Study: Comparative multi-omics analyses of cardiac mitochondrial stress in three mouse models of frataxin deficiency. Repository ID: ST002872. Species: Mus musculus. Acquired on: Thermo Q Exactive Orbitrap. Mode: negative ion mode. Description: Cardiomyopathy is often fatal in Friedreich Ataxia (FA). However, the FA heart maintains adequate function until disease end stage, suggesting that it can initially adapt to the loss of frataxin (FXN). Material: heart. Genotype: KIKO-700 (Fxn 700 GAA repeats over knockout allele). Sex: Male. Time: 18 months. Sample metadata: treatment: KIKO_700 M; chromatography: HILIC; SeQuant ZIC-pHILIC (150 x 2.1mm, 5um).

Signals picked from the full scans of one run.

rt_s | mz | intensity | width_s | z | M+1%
662 | 87.009 | 4.9e5 | 49 | - | -
662 | 103.040 | 4.3e5 | 55 | - | -
662 | 471.070 | 3.5e5 | 7 | 1 | 12
662 | 404.014 | 3.1e5 | 10 | 1 | 13
662 | 401.087 | 1.9e5 | 11 | 1 | 16
663 | 427.979 | 1.6e5 | 7 | - | -
663 | 425.982 | 1.5e5 | 7 | - | -
663 | 521.151 | 1.4e5 | 15 | - | -
665 | 715.100 | 2.0e5 | 12 | 1 | 23
666 | 664.117 | 6.0e6 | 12 | 1 | 24
666 | 73.794 | 2.6e5 | 12 | - | -
666 | 538.082 | 1.9e5 | 13 | 1 | 14
667 | 693.118 | 4.1e6 | 13 | 1 | 24
667 | 131.082 | 4.5e5 | 11 | - | -
667 | 346.033 | 2.5e5 | 13 | - | -
667 | 346.038 | 2.1e5 | 13 | - | -
667 | 77.016 | 1.7e5 | 11 | - | -
668 | 445.981 | 1.4e5 | 13 | 1 | 19
669 | 346.055 | 3.7e7 | 13 | 1 | 11
671 | 126.031 | 5.0e5 | 44 | - | -
672 | 529.122 | 1.9e5 | 10 | - | -
672 | 428.058 | 1.8e5 | 16 | - | -
673 | 119.035 | 2.7e6 | 128 | - | -
673 | 88.004 | 1.2e6 | 50 | - | -
673 | 101.024 | 4.7e5 | 7 | - | -
673 | 130.087 | 3.6e5 | 24 | - | -
673 | 130.051 | 2.2e5 | 42 | - | -
676 | 242.080 | 1.3e6 | 13 | 1 | 7
676 | 168.043 | 6.7e5 | 13 | 1 | 5
677 | 653.139 | 1.4e6 | 11 | 1 | 26
682 | 306.076 | 1.5e7 | 15 | 1 | 11
682 | 613.160 | 3.3e5 | 10 | 1 | 24
682 | 155.002 | 2.9e5 | 48 | - | -
684 | 89.024 | 5.6e6 | 20 | - | -
684 | 116.035 | 6.1e5 | 88 | - | -
684 | 101.024 | 4.5e5 | 9 | - | -
684 | 122.025 | 2.5e5 | 18 | - | -
685 | 328.058 | 3.2e5 | 15 | 1 | 15
685 | 431.091 | 1.6e5 | 15 | 1 | 15
687 | 195.051 | 1.1e6 | 13 | 1 | 6
687 | 324.093 | 8.2e5 | 14 | 1 | 12
689 | 112.999 | 3.4e5 | 7 | - | -
690 | 146.052 | 4.8e5 | 13 | - | -
690 | 146.040 | 4.7e5 | 10 | - | -
690 | 130.087 | 3.2e5 | 5 | - | -
690 | 145.999 | 2.1e5 | 7 | - | -
690 | 304.078 | 1.8e5 | 12 | - | -
691 | 102.056 | 1.9e6 | 13 | 1 | 5
691 | 88.004 | 1.2e6 | 37 | - | -
693 | 146.046 | 7.7e7 | 9 | 1 | 6
693 | 128.035 | 9.2e6 | 94 | 1 | 6
693 | 196.028 | 5.1e5 | 12 | 1 | 8
693 | 155.001 | 2.9e5 | 5 | - | -
693 | 133.052 | 2.5e5 | 382 | - | -
693 | 122.025 | 2.4e5 | 10 | - | -
693 | 228.049 | 1.5e5 | 17 | - | -
693 | 308.098 | 1.4e5 | 10 | - | -
694 | 315.081 | 1.2e6 | 12 | 1 | 11
694 | 337.063 | 3.3e5 | 11 | - | -
694 | 147.043 | 3.2e5 | 12 | - | -
694 | 331.046 | 1.5e5 | 13 | - | -
694 | 166.018 | 1.5e5 | 13 | - | -
695 | 286.060 | 1.9e6 | 12 | 1 | 8
695 | 168.027 | 1.8e5 | 17 | - | -
695 | 146.091 | 1.6e5 | 13 | - | -
695 | 245.971 | 1.4e5 | 15 | - | -
696 | 272.054 | 2.6e5 | 12 | 1 | 8
699 | 382.550 | 8.1e5 | 16 | 2 | 26
699 | 229.083 | 2.3e5 | 14 | 1 | 10
700 | 301.065 | 3.4e5 | 7 | 1 | 10
700 | 766.106 | 1.5e5 | 16 | 1 | 30
701 | 165.019 | 1.9e6 | 15 | 1 | 8
701 | 121.029 | 6.2e5 | 28 | 1 | 9
701 | 218.067 | 1.6e5 | 14 | 1 | 12
703 | 135.971 | 3.0e5 | 65 | - | -
703 | 547.121 | 2.6e5 | 13 | 1 | 19
704 | 132.025 | 2.5e5 | 9 | - | -
704 | 122.025 | 2.4e5 | 9 | - | -
704 | 132.034 | 2.1e5 | 16 | 1 | 11
704 | 620.137 | 1.5e5 | 9 | 1 | 22
705 | 138.020 | 2.2e5 | 529 | - | -
706 | 132.030 | 3.6e7 | 15 | 1 | 0
706 | 89.024 | 5.1e6 | 15 | - | -
706 | 109.004 | 2.8e6 | 56 | 1 | 4
706 | 133.033 | 1.7e6 | 15 | 1 | 2
706 | 88.040 | 8.0e5 | 64 | - | -
706 | 103.040 | 3.7e5 | 364 | - | -
706 | 231.062 | 1.5e5 | 13 | - | -
708 | 287.049 | 1.1e6 | 13 | 1 | 8
708 | 75.009 | 6.9e5 | 58 | - | -
708 | 115.004 | 4.6e5 | 16 | 1 | 5
708 | 442.069 | 1.6e5 | 10 | - | -
708 | 309.031 | 1.4e5 | 13 | - | -
710 | 129.039 | 3.9e5 | 99 | - | -
710 | 155.002 | 3.0e5 | 27 | - | -
710 | 105.960 | 1.8e5 | 87 | - | -
711 | 112.999 | 3.4e5 | 57 | - | -
713 | 214.033 | 1.5e5 | 17 | - | -
713 | 247.049 | 1.3e5 | 14 | - | -
714 | 145.050 | 1.9e5 | 22 | - | -
714 | 145.014 | 1.4e5 | 41 | - | -
715 | 141.017 | 1.4e6 | 129 | - | -
715 | 161.045 | 2.6e5 | 10 | 1 | 8
715 | 215.033 | 2.3e5 | 8 | 1 | 8
717 | 179.056 | 1.3e6 | 18 | - | -
717 | 382.100 | 2.6e5 | 8 | 1 | 12
717 | 204.051 | 1.7e5 | 9 | - | -
718 | 239.077 | 2.1e6 | 17 | 1 | 9
718 | 304.044 | 4.8e5 | 6 | 1 | 8
718 | 248.983 | 2.0e5 | 6 | - | -
720 | 365.002 | 2.9e5 | 15 | 1 | 9
720 | 402.986 | 2.9e5 | 13 | 1 | 12
720 | 253.009 | 2.8e5 | 19 | - | -
720 | 122.025 | 2.5e5 | 8 | - | -
722 | 270.932 | 6.0e5 | 15 | - | -
722 | 170.998 | 2.0e5 | 10 | - | -
723 | 343.020 | 1.3e7 | 13 | 1 | 7
723 | 537.015 | 2.6e5 | 13 | 1 | 12
723 | 347.038 | 1.3e5 | 11 | - | -
724 | 171.006 | 2.6e7 | 14 | 1 | 4
724 | 401.025 | 9.8e5 | 11 | 1 | 8
724 | 515.033 | 8.9e5 | 10 | 1 | 9
724 | 78.959 | 3.6e5 | 24 | - | -
724 | 175.024 | 2.8e5 | 15 | - | -
724 | 312.025 | 1.9e5 | 15 | - | -
725 | 89.024 | 4.8e6 | 13 | - | -
725 | 140.012 | 1.8e6 | 15 | - | -
725 | 229.012 | 1.5e6 | 14 | 1 | 6
725 | 88.004 | 1.0e6 | 8 | - | -
728 | 156.030 | 1.7e5 | 406 | - | -
729 | 558.064 | 5.6e5 | 14 | 1 | 20
729 | 155.002 | 2.7e5 | 24 | - | -
730 | 151.015 | 1.2e6 | 283 | - | -
732 | 174.040 | 5.8e6 | 13 | 1 | 6
732 | 89.024 | 4.6e6 | 5 | - | -
732 | 130.051 | 3.0e5 | 344 | 1 | 7
732 | 495.042 | 1.4e5 | 9 | 1 | 14
733 | 88.004 | 1.1e6 | 21 | - | -
733 | 363.033 | 8.4e5 | 23 | 1 | 12
733 | 381.044 | 4.6e5 | 14 | - | -
733 | 114.020 | 2.9e5 | 66 | - | -
733 | 122.025 | 2.7e5 | 27 | - | -
733 | 382.041 | 2.1e5 | 10 | - | -
734 | 89.024 | 4.4e6 | 8 | - | -
736 | 192.018 | 2.5e5 | 12 | - | -
737 | 210.028 | 2.3e6 | 13 | 1 | 4
737 | 323.028 | 3.8e5 | 14 | 1 | 10
737 | 218.030 | 1.5e5 | 43 | - | -
738 | 232.010 | 2.1e5 | 13 | - | -
738 | 421.064 | 1.4e5 | 9 | - | -
739 | 255.075 | 3.3e5 | 17 | 1 | 8
741 | 109.004 | 2.4e6 | 32 | - | -
742 | 191.020 | 3.0e6 | 18 | 1 | 6
742 | 147.030 | 2.8e6 | 34 | 1 | 6
742 | 426.022 | 1.2e6 | 19 | 1 | 11
742 | 239.034 | 4.3e5 | 14 | 1 | 6
743 | 129.019 | 2.1e6 | 22 | 1 | 6
743 | 401.057 | 3.8e5 | 13 | 1 | 16
743 | 243.027 | 3.3e5 | 13 | 1 | 7
743 | 383.046 | 3.0e5 | 14 | 1 | 15
743 | 419.068 | 2.2e5 | 13 | 1 | 14
745 | 209.030 | 9.1e5 | 18 | - | -
745 | 87.009 | 5.8e5 | 71 | 1 | 4
745 | 302.533 | 1.7e5 | 14 | - | -
746 | 606.074 | 8.5e5 | 14 | 1 | 20
746 | 111.009 | 2.8e5 | 28 | - | -
747 | 101.024 | 5.8e5 | 55 | - | -
747 | 333.059 | 2.0e5 | 12 | 1 | 12
749 | 445.053 | 4.8e5 | 11 | 1 | 13
749 | 135.030 | 2.1e5 | 18 | - | -
749 | 290.034 | 1.5e5 | 8 | - | -
750 | 316.034 | 1.7e5 | 17 | - | -
751 | 96.969 | 9.4e6 | 4 | - | -
751 | 347.039 | 2.5e6 | 13 | 1 | 9
751 | 224.023 | 9.7e5 | 8 | 1 | 6
751 | 298.024 | 3.9e5 | 9 | 1 | 8
751 | 288.997 | 3.9e5 | 6 | - | -
751 | 110.025 | 3.2e5 | 99 | - | -
751 | 307.007 | 2.9e5 | 6 | - | -
752 | 78.959 | 1.5e6 | 4 | - | -
752 | 445.016 | 9.6e5 | 10 | - | -
752 | 229.012 | 7.0e5 | 14 | 1 | 6
752 | 268.983 | 3.7e5 | 13 | - | -
752 | 124.004 | 1.5e5 | 393 | - | -
752 | 542.993 | 1.3e5 | 9 | - | -
754 | 326.989 | 4.5e5 | 13 | 1 | 7
754 | 117.023 | 3.4e5 | 16 | - | -
754 | 96.966 | 1.8e5 | 9 | - | -
755 | 89.024 | 4.5e6 | 19 | - | -
755 | 194.935 | 1.5e5 | 14 | - | -
756 | 117.019 | 6.9e7 | 15 | 1 | 5
756 | 214.996 | 9.2e5 | 13 | 1 | 6
756 | 101.024 | 5.4e5 | 44 | - | -
756 | 132.946 | 3.6e5 | 16 | - | -
756 | 134.943 | 1.5e5 | 14 | - | -
757 | 176.936 | 1.2e7 | 14 | 1 | 0
757 | 78.959 | 2.2e6 | 11 | - | -
757 | 73.029 | 1.9e6 | 15 | 1 | 3
757 | 99.009 | 9.3e5 | 13 | 1 | 5
757 | 174.947 | 2.4e5 | 20 | - | -
